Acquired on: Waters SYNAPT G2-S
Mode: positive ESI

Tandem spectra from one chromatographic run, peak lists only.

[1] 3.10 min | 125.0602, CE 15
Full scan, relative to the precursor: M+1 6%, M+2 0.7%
```text
123.0737 | 57
79.9711 | 96
78.3258 | 100
```

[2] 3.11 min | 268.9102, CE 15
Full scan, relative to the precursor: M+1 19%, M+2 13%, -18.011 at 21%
```text
210.8818 | 77
210.8755 | 63
189.8763 | 89
184.9487 | 78
164.9245 | 62
161.8822 | 62
140.8969 | 100
130.9079 | 54
116.0604 | 62
104.0608 | 95
103.9798 | 73
88.0239 | 92
84.9724 | 89
77.9804 | 95
```

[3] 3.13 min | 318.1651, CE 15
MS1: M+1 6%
```text
307.8624 | 71
307.3232 | 35
299.2284 | 36
296.7705 | 40
296.1753 | 39
276.8232 | 35
265.8393 | 51
197.1761 | 35
187.0124 | 50
174.8810 | 35
148.1313 | 45
145.8095 | 100
90.9915 | 39
52.9907 | 34
```

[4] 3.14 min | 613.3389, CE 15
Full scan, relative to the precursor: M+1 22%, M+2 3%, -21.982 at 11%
```text
613.3389 | 100
```

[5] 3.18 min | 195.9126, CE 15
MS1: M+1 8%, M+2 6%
```text
176.8636 | 48
165.0698 | 40
155.0688 | 55
154.0802 | 48
138.9619 | 50
138.9532 | 75
138.9501 | 48
124.9479 | 55
115.9644 | 100
113.9652 | 73
91.0543 | 45
81.0080 | 50
80.0594 | 43
74.9373 | 62
```

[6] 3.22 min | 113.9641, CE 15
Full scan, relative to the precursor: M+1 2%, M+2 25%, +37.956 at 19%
```text
102.8169 | 85
79.2802 | 100
```

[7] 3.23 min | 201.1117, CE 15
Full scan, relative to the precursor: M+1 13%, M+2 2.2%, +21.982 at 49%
```text
194.9120 | 58
175.9218 | 100
171.1136 | 58
166.9600 | 79
119.9323 | 58
114.9638 | 58
98.0678 | 79
72.9382 | 55
```

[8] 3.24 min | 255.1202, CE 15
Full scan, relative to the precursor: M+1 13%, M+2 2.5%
```text
198.9281 | 62
189.8643 | 24
176.8857 | 26
171.8618 | 23
171.8554 | 45
156.8907 | 100
155.8598 | 50
154.8899 | 35
154.1355 | 27
140.9164 | 47
134.9161 | 31
134.8909 | 45
133.9161 | 69
132.9048 | 45
```

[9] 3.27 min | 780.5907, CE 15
```text
780.5953 | 100
776.7873 | 38
776.3188 | 33
775.6973 | 27
770.9445 | 60
738.4759 | 27
646.3408 | 37
637.7999 | 33
526.7674 | 27
518.3063 | 31
350.0178 | 26
335.3470 | 29
171.1868 | 29
78.9945 | 25
```

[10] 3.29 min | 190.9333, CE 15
```text
177.1125 | 28
166.9248 | 21
150.1034 | 76
135.0454 | 49
134.8905 | 33
132.9051 | 69
120.9542 | 31
107.0497 | 100
92.0475 | 33
```

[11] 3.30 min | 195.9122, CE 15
```text
172.9225 | 43
162.0101 | 51
156.8919 | 43
154.9407 | 20
143.0738 | 20
113.9657 | 100
74.9377 | 39
72.9368 | 83
```

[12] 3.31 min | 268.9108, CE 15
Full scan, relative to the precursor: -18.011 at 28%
```text
215.9969 | 61
212.9453 | 37
199.1371 | 39
187.8535 | 60
183.9893 | 44
182.9359 | 37
176.9118 | 47
157.8894 | 61
155.8613 | 44
150.8901 | 51
148.9243 | 37
148.9190 | 39
139.8692 | 100
130.9117 | 35
```

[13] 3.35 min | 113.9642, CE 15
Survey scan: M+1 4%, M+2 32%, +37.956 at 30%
```text
106.8515 | 32
104.8620 | 34
91.8857 | 83
86.0895 | 36
74.0426 | 100
```

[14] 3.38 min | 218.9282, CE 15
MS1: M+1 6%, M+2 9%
```text
214.8325 | 41
209.8741 | 29
179.9179 | 53
173.0064 | 47
172.1220 | 30
155.0036 | 27
151.9218 | 30
142.0612 | 27
138.9673 | 71
133.9151 | 32
118.9230 | 100
115.0527 | 36
97.9343 | 29
77.0397 | 35
```

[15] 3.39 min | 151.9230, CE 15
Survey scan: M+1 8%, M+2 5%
```text
114.9635 | 32
113.9639 | 36
110.0630 | 40
106.9600 | 32
72.9394 | 100
```

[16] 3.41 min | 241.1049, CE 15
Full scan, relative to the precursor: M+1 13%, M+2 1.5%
```text
228.1222 | 42
220.0988 | 39
193.0487 | 49
189.7932 | 42
178.1033 | 49
171.1256 | 58
157.8963 | 61
156.8919 | 51
150.8881 | 37
149.9079 | 100
144.8717 | 52
109.8601 | 48
87.9614 | 72
54.0150 | 61
```

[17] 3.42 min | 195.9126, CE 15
```text
184.1041 | 27
162.8945 | 24
114.9615 | 28
113.9907 | 41
113.9653 | 100
112.9908 | 31
103.0481 | 30
72.9382 | 28
```

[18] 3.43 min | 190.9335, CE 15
```text
162.0320 | 22
132.9016 | 17
123.0836 | 14
113.9628 | 23
107.0494 | 100
104.9555 | 16
103.0543 | 27
```

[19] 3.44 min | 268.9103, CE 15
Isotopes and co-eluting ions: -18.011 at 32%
```text
264.7990 | 60
210.8773 | 85
209.9878 | 70
209.8898 | 64
204.8346 | 57
191.9297 | 66
191.1065 | 62
171.8582 | 60
148.9256 | 100
133.9809 | 51
133.9075 | 64
113.9648 | 79
106.0641 | 53
96.9767 | 62
```

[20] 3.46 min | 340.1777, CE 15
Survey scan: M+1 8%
```text
304.2758 | 49
292.8379 | 100
291.3625 | 57
242.1356 | 50
234.2731 | 59
229.0855 | 59
221.9474 | 61
179.9539 | 61
161.0268 | 67
159.9719 | 69
127.8685 | 51
118.9204 | 54
93.1274 | 74
84.8699 | 74
```

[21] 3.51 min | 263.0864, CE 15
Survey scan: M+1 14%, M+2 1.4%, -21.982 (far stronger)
```text
206.0005 | 26
205.1233 | 26
170.0894 | 31
169.9121 | 25
153.9103 | 27
151.9241 | 100
149.9029 | 27
135.1591 | 29
133.9146 | 34
132.9801 | 64
132.9049 | 39
130.9069 | 29
120.8845 | 22
97.9620 | 38
```

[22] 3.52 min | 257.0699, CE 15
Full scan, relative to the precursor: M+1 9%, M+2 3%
```text
241.0669 | 31
220.8295 | 38
198.9301 | 100
196.9047 | 27
187.0141 | 31
180.9285 | 29
172.8626 | 28
171.8527 | 41
167.0729 | 27
165.9119 | 30
159.9306 | 25
157.8738 | 30
139.8658 | 32
71.9300 | 26
```

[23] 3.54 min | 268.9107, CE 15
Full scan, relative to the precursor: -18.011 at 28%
```text
238.1801 | 80
233.2587 | 65
230.1974 | 88
215.8412 | 73
202.2009 | 100
176.8072 | 55
175.1719 | 72
165.8369 | 57
162.9321 | 52
153.1737 | 67
98.0413 | 97
91.1239 | 62
82.9967 | 60
69.9901 | 57
```

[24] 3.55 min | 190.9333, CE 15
```text
171.8782 | 38
168.9273 | 100
154.0019 | 38
150.9172 | 41
145.9056 | 32
135.0439 | 26
134.8956 | 27
107.0517 | 47
```

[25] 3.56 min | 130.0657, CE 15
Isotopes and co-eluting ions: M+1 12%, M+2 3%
```text
130.0634 | 78
89.0395 | 100
71.9291 | 89
```

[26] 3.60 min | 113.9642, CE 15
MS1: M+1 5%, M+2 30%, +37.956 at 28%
```text
88.8831 | 64
80.0000 | 82
78.9693 | 38
76.1115 | 56
67.9208 | 100
```

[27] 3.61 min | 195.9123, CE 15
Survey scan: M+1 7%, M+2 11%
```text
176.9573 | 45
156.9764 | 100
155.9554 | 48
149.8369 | 52
132.9065 | 55
114.9880 | 67
113.9646 | 59
113.9607 | 71
96.9635 | 59
96.9594 | 77
70.9422 | 64
```

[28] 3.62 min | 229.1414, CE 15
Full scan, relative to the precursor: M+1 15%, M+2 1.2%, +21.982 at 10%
```text
212.1055 | 27
199.0317 | 33
185.0743 | 35
173.9292 | 25
172.8684 | 19
169.8609 | 23
167.9214 | 19
150.9153 | 79
149.9049 | 19
132.9052 | 100
130.9129 | 33
128.8730 | 54
116.9426 | 36
91.0554 | 35
```

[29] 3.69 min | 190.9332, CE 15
```text
168.9200 | 37
152.9034 | 37
150.9147 | 100
150.1886 | 28
144.8937 | 17
142.9787 | 71
135.0475 | 40
134.8931 | 22
133.8949 | 23
132.9065 | 42
116.9504 | 35
107.0516 | 92
104.9604 | 24
```

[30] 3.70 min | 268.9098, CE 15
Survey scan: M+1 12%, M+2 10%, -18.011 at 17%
```text
257.0418 | 34
246.9050 | 41
230.8893 | 32
200.8574 | 57
186.0249 | 61
178.1438 | 37
156.8893 | 100
151.9244 | 46
146.9574 | 35
133.9160 | 32
133.9024 | 62
132.9050 | 49
93.9699 | 35
70.0622 | 35
```

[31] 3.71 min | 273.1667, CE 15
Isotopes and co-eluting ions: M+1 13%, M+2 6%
```text
273.1666 | 63
260.1310 | 20
200.7613 | 14
198.1408 | 13
193.9183 | 14
180.0795 | 15
158.1994 | 17
158.1692 | 17
155.8561 | 17
150.9147 | 65
147.9185 | 14
132.9033 | 100
112.1040 | 15
111.8928 | 15
```

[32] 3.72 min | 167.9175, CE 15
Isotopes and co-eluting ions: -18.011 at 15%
```text
124.0748 | 60
112.9556 | 69
97.9683 | 47
93.0593 | 64
90.0486 | 61
89.9400 | 100
84.9395 | 53
71.9283 | 44
```

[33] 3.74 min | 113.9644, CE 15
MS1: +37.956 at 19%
```text
109.0008 | 90
86.0367 | 100
76.0074 | 48
69.0583 | 61
50.9756 | 87
```

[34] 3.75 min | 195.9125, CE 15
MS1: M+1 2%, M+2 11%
```text
182.2263 | 50
174.8727 | 33
136.9323 | 36
121.0504 | 97
120.9522 | 100
119.1609 | 45
114.9658 | 76
113.9651 | 54
109.9653 | 45
96.9634 | 38
96.9599 | 93
90.9465 | 66
89.9399 | 45
72.9382 | 43
```

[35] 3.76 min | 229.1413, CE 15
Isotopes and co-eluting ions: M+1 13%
```text
175.0967 | 21
168.9271 | 64
164.8974 | 20
163.8976 | 42
158.8908 | 26
150.9675 | 37
150.9420 | 36
150.9161 | 100
149.9059 | 64
148.9192 | 30
142.9120 | 42
132.9557 | 20
132.9061 | 97
128.8264 | 49
```

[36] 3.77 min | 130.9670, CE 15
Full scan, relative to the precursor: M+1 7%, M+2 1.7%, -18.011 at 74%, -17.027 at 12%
```text
124.9629 | 29
117.9607 | 29
98.9629 | 100
88.9615 | 51
72.9354 | 31
```

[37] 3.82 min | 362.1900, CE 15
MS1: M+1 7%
```text
362.1857 | 100
296.7376 | 47
290.8329 | 38
290.6812 | 36
287.7667 | 44
279.8284 | 44
274.3299 | 40
273.6945 | 37
224.9825 | 35
188.9289 | 54
188.0811 | 37
179.9452 | 56
166.8301 | 59
68.9240 | 36
```

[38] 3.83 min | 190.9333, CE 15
```text
173.9297 | 53
171.9109 | 42
169.9268 | 86
169.8382 | 42
168.9194 | 64
157.0486 | 42
153.8617 | 41
150.9149 | 42
135.0437 | 100
135.0146 | 64
127.8868 | 67
96.9614 | 89
54.0551 | 39
```

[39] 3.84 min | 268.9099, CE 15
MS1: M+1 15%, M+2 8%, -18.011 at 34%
```text
210.8878 | 46
210.8821 | 100
200.8573 | 46
196.0982 | 51
185.8830 | 67
166.9346 | 60
155.8580 | 52
151.9238 | 45
150.1859 | 56
145.0511 | 46
143.9113 | 51
138.9618 | 42
133.9032 | 47
129.9039 | 43
```

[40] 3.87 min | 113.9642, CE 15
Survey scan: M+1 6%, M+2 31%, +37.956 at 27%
```text
107.9200 | 100
106.9169 | 57
91.9595 | 29
83.8658 | 62
72.0321 | 36
```

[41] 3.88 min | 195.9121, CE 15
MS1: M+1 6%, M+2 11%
```text
156.8875 | 26
138.9521 | 29
136.0491 | 25
135.0829 | 42
120.9556 | 23
119.8808 | 22
117.9373 | 72
117.9328 | 35
115.9684 | 25
89.9404 | 62
80.0569 | 100
72.9362 | 32
```

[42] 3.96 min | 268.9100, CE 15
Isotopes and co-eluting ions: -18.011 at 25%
```text
235.9617 | 71
229.2896 | 48
225.9080 | 100
210.9255 | 59
210.8784 | 50
209.9402 | 48
209.8743 | 40
179.0856 | 47
166.9322 | 47
156.8907 | 45
156.8590 | 40
155.8631 | 88
154.9397 | 48
149.9075 | 46
```

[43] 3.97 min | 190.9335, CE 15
```text
168.9242 | 25
135.0443 | 100
132.9035 | 59
106.8797 | 20
91.0542 | 25
```

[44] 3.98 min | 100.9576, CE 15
```text
53.3329 | 100
```

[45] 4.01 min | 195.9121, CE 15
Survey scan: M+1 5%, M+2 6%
```text
185.7769 | 38
185.1316 | 40
174.2191 | 70
172.1105 | 100
167.9158 | 59
165.0003 | 67
157.9274 | 58
133.9757 | 36
126.9172 | 45
113.9654 | 86
86.9718 | 42
80.9253 | 40
80.0587 | 73
72.9071 | 34
```

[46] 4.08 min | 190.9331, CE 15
```text
184.8536 | 13
152.9059 | 14
135.0454 | 26
134.9032 | 33
134.8367 | 14
132.9045 | 26
131.0861 | 14
118.0893 | 23
115.0525 | 12
107.9590 | 14
107.0481 | 100
```

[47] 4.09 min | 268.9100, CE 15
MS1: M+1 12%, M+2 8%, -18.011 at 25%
```text
241.0633 | 67
231.8837 | 74
228.8923 | 37
227.8863 | 93
207.0040 | 42
206.2283 | 44
204.9959 | 77
198.9326 | 44
174.8923 | 100
155.8616 | 79
153.8655 | 37
150.9129 | 67
137.0043 | 37
128.8934 | 56
```

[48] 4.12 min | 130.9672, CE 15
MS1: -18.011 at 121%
```text
127.9595 | 100
92.9661 | 39
```

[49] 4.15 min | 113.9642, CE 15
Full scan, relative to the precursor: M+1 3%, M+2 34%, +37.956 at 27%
```text
106.9007 | 62
103.0798 | 50
101.8801 | 50
96.9593 | 56
76.9259 | 90
75.9508 | 100
73.9552 | 100
```

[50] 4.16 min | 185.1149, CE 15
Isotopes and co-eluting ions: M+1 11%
```text
185.1177 | 48
146.8965 | 34
144.9649 | 100
144.0789 | 25
128.8971 | 35
102.0814 | 22
99.9672 | 34
54.0760 | 32
53.8994 | 45
```

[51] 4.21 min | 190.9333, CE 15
```text
187.9484 | 22
176.8958 | 15
176.1591 | 16
150.1023 | 22
146.0948 | 21
135.0454 | 30
134.9048 | 19
132.9051 | 94
131.0298 | 27
110.1398 | 20
107.0489 | 100
102.9212 | 35
```

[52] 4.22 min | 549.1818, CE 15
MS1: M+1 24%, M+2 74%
```text
549.1866 | 100
549.1757 | 69
515.2007 | 6
514.2102 | 3
513.2067 | 22
513.1929 | 5
479.2425 | 2
477.2289 | 6
477.2176 | 4
403.1933 | 3
331.1726 | 13
316.0926 | 3
273.7741 | 3
239.1272 | 3
```

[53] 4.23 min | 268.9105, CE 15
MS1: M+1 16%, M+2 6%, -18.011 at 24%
```text
213.8837 | 36
212.9435 | 41
212.8733 | 66
210.8811 | 100
182.9398 | 56
176.8653 | 36
169.8700 | 37
160.0795 | 68
156.8673 | 64
151.9178 | 63
147.8695 | 32
132.9355 | 44
96.9377 | 40
69.9528 | 54
```

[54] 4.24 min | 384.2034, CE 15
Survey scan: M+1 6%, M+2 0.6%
```text
335.2223 | 42
325.8507 | 54
305.9248 | 100
283.8126 | 37
282.8562 | 59
281.8169 | 51
239.9159 | 33
234.8374 | 42
224.8545 | 39
222.0331 | 49
217.8440 | 33
197.2165 | 46
189.8371 | 39
112.9585 | 43
```

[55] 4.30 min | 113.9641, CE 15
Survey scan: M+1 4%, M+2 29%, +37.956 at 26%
```text
50.8067 | 100
```

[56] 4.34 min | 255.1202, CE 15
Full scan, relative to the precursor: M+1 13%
```text
244.9028 | 48
242.1335 | 41
240.9015 | 43
215.8799 | 55
215.8638 | 57
195.9115 | 100
175.2231 | 42
172.8598 | 87
156.8934 | 40
150.9137 | 40
149.9058 | 40
105.0714 | 46
101.9043 | 42
100.1311 | 67
```

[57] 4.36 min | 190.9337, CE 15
```text
174.1884 | 45
150.9130 | 37
132.9024 | 100
131.8960 | 35
107.0530 | 54
107.0459 | 31
105.0698 | 34
```

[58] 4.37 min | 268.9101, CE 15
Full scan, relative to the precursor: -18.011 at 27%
```text
246.8972 | 57
209.0504 | 100
200.9305 | 92
172.8598 | 41
167.9188 | 41
154.9771 | 60
153.0277 | 77
153.0222 | 37
151.0468 | 36
149.0286 | 40
139.8692 | 87
128.9091 | 46
120.9758 | 41
111.9928 | 73
```

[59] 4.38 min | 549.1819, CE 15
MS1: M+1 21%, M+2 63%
```text
549.1824 | 100
513.2098 | 26
511.9005 | 7
477.2397 | 5
477.2192 | 7
424.3430 | 4
423.3394 | 10
414.9207 | 4
367.1400 | 4
362.3272 | 5
331.1720 | 22
318.7947 | 4
221.1830 | 16
113.0221 | 5
```

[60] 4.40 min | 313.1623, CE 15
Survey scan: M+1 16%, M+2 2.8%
```text
313.1652 | 95
313.1582 | 100
298.7693 | 12
282.3016 | 11
277.9220 | 12
231.0565 | 11
218.8941 | 11
193.0457 | 11
185.8976 | 11
158.0208 | 17
150.9146 | 14
95.0867 | 13
81.9184 | 14
80.0483 | 19
```

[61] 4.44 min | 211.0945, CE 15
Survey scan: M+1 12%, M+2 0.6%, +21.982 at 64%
```text
168.9797 | 63
168.0468 | 47
134.8937 | 51
133.0339 | 53
126.9866 | 44
124.9673 | 58
122.9762 | 100
114.9752 | 44
114.1355 | 51
98.9947 | 44
97.0239 | 60
85.9963 | 63
81.9531 | 44
72.9401 | 52
```

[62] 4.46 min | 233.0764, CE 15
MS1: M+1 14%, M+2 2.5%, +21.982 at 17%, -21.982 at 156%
```text
233.0756 | 82
210.0770 | 44
191.1511 | 44
189.0196 | 43
171.0092 | 36
168.9285 | 25
153.9859 | 37
153.0225 | 83
150.9161 | 38
149.9065 | 51
133.9012 | 37
132.9056 | 100
130.9092 | 25
55.9342 | 22
```

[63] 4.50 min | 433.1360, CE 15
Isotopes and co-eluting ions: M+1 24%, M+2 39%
```text
424.4410 | 96
414.1384 | 92
395.1205 | 57
377.0988 | 67
325.8613 | 100
317.8277 | 69
243.0327 | 75
226.0079 | 65
217.8704 | 67
206.8388 | 53
178.0766 | 53
170.0034 | 51
127.9944 | 61
74.0731 | 55
```

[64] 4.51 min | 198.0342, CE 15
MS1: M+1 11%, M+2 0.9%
```text
156.0680 | 59
155.0860 | 37
153.9090 | 47
138.9645 | 90
126.9723 | 29
118.9340 | 37
117.9362 | 84
115.9428 | 27
109.9849 | 31
100.0765 | 37
76.9337 | 43
72.9376 | 100
55.9352 | 40
```

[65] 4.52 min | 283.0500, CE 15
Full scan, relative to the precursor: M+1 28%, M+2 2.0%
```text
245.8969 | 24
227.8840 | 34
225.8876 | 29
225.1425 | 28
213.8822 | 24
209.8774 | 100
200.8517 | 30
161.9783 | 22
157.9892 | 35
153.0233 | 35
134.0931 | 37
126.9837 | 22
113.9762 | 45
109.9845 | 19
```

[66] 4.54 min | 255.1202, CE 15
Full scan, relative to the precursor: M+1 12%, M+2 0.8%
```text
231.9169 | 51
227.2680 | 73
176.8374 | 58
175.8966 | 58
174.8646 | 56
172.8704 | 92
171.8556 | 62
155.8607 | 52
135.9966 | 100
133.9124 | 49
132.9041 | 95
115.9639 | 43
110.0536 | 43
108.9951 | 44
```

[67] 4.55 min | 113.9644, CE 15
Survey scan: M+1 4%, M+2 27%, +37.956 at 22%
```text
72.9386 | 100
71.4441 | 42
```

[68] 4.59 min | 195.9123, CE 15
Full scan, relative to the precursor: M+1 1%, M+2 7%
```text
176.8943 | 30
167.9640 | 37
139.8650 | 47
132.9066 | 100
123.9676 | 30
122.9404 | 30
120.9570 | 25
114.9511 | 57
72.0446 | 33
```

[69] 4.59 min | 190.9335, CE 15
```text
178.0809 | 17
170.9171 | 43
153.9113 | 33
150.9164 | 18
139.1810 | 26
135.0433 | 70
132.9078 | 18
132.9028 | 25
116.9309 | 39
107.0515 | 100
77.0395 | 19
```

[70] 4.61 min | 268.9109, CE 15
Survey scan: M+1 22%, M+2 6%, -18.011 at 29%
```text
251.0019 | 61
247.8169 | 81
239.0766 | 53
218.8300 | 67
211.8822 | 52
209.8740 | 69
209.7794 | 62
208.2496 | 64
185.9845 | 100
165.1596 | 75
160.8826 | 78
102.8509 | 52
66.9248 | 51
53.0030 | 62
```

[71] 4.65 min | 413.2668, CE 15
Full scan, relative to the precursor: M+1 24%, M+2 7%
```text
413.2623 | 26
353.7670 | 42
311.8384 | 100
309.8843 | 39
302.9033 | 42
301.1380 | 35
292.7968 | 35
255.0815 | 37
254.1278 | 25
249.8388 | 42
249.8338 | 49
248.8218 | 41
111.8690 | 27
111.0834 | 43
```

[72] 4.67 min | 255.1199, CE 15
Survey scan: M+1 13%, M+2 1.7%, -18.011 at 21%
```text
235.1867 | 67
216.9386 | 41
208.8875 | 59
202.2599 | 49
198.9326 | 100
189.9385 | 40
180.9199 | 87
167.0393 | 40
155.8603 | 87
155.1810 | 60
151.9221 | 60
130.9258 | 72
115.9635 | 57
105.0026 | 58
```

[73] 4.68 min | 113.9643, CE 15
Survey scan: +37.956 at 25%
```text
72.9345 | 100
```

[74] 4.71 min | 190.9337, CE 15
```text
168.9271 | 49
163.0383 | 41
132.9024 | 37
119.9360 | 49
116.9239 | 36
112.9575 | 68
111.9362 | 100
111.8702 | 43
77.0399 | 95
```

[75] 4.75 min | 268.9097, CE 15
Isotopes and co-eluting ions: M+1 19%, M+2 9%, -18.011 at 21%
```text
212.1320 | 70
210.8861 | 75
210.8786 | 77
205.8872 | 100
193.0555 | 68
192.8228 | 77
180.2062 | 89
165.9339 | 64
165.8866 | 89
158.8230 | 85
139.8677 | 68
113.9651 | 62
112.8966 | 75
55.0398 | 98
```

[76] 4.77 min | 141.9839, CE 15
```text
126.4867 | 75
100.9585 | 100
99.9639 | 80
90.8929 | 95
65.8197 | 75
54.2978 | 75
```

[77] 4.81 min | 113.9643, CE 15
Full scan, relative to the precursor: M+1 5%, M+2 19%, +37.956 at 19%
```text
112.1292 | 35
108.9393 | 62
103.0561 | 100
97.9994 | 85
80.0908 | 33
79.9035 | 29
74.9925 | 34
56.9442 | 65
52.9728 | 51
```

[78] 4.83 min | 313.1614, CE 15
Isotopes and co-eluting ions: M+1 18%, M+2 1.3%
```text
313.1627 | 100
247.7885 | 13
240.8550 | 10
233.8967 | 16
229.8984 | 23
229.8808 | 26
212.8806 | 10
212.8735 | 10
209.8737 | 25
209.8611 | 14
200.8325 | 16
192.8716 | 16
191.7929 | 10
116.9308 | 10
```

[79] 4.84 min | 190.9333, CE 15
```text
149.0420 | 29
135.0449 | 100
132.9067 | 43
130.0784 | 35
113.9569 | 22
105.0719 | 64
77.0409 | 41
```

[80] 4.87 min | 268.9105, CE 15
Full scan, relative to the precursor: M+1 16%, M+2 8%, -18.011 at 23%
```text
245.2028 | 32
236.2453 | 23
229.9665 | 39
199.8674 | 26
195.8814 | 30
150.9132 | 23
137.8794 | 20
132.9040 | 27
131.8837 | 100
130.1305 | 26
125.9853 | 26
110.8916 | 25
102.9833 | 20
95.9655 | 22
```

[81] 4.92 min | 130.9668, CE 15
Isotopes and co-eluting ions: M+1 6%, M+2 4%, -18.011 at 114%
```text
115.9666 | 65
114.2074 | 100
83.9397 | 65
72.9372 | 96
```

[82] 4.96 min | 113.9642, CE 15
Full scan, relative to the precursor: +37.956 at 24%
```text
112.1301 | 100
76.6913 | 85
61.1284 | 37
```

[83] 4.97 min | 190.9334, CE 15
```text
165.9590 | 100
133.9048 | 62
123.0252 | 53
113.0797 | 35
107.9612 | 40
107.0495 | 45
72.9850 | 35
```

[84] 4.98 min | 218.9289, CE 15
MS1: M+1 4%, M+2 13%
```text
210.8838 | 64
201.9558 | 57
174.9843 | 92
173.9298 | 49
158.9713 | 62
150.9153 | 60
149.9369 | 55
140.9613 | 60
136.9203 | 45
136.0245 | 62
128.0623 | 55
118.9209 | 100
96.9593 | 47
92.0475 | 51
```

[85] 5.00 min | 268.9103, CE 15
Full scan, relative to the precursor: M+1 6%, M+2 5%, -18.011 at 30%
```text
266.9531 | 71
261.1365 | 100
243.8397 | 53
231.0477 | 69
220.8840 | 60
212.8662 | 82
210.8779 | 63
206.8986 | 58
182.1714 | 71
180.8380 | 58
111.1040 | 74
61.8979 | 66
60.0482 | 48
52.0420 | 52
```

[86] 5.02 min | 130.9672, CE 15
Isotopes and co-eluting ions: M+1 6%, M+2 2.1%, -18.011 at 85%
```text
113.9650 | 100
```

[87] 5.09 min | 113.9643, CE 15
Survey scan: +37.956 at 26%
```text
112.4382 | 35
87.8955 | 100
53.8800 | 53
```

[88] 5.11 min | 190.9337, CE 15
```text
151.9185 | 30
135.0453 | 26
134.9014 | 100
132.9038 | 52
116.9333 | 37
112.9570 | 38
```

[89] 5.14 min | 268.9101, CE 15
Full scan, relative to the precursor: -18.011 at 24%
```text
247.0786 | 95
234.0719 | 71
205.8814 | 64
204.2539 | 55
197.2243 | 81
192.8821 | 59
191.0406 | 57
170.1557 | 100
168.8462 | 71
158.9436 | 59
149.9102 | 53
148.9256 | 79
100.1401 | 81
99.8972 | 64
```

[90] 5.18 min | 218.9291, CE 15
```text
177.9339 | 57
176.9410 | 91
151.9357 | 48
151.9203 | 57
148.9376 | 52
148.8098 | 76
140.9598 | 67
134.9273 | 100
129.0658 | 51
127.0589 | 63
122.9498 | 59
118.9221 | 85
113.9521 | 57
106.9949 | 57
```

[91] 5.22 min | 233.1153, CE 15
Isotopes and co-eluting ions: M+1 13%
```text
233.1167 | 19
191.9722 | 12
170.9143 | 9
167.9193 | 30
151.9231 | 13
150.9154 | 53
149.9084 | 32
141.1688 | 8
133.9133 | 48
132.9045 | 100
131.9186 | 8
124.8612 | 13
116.9080 | 8
72.9371 | 12
```
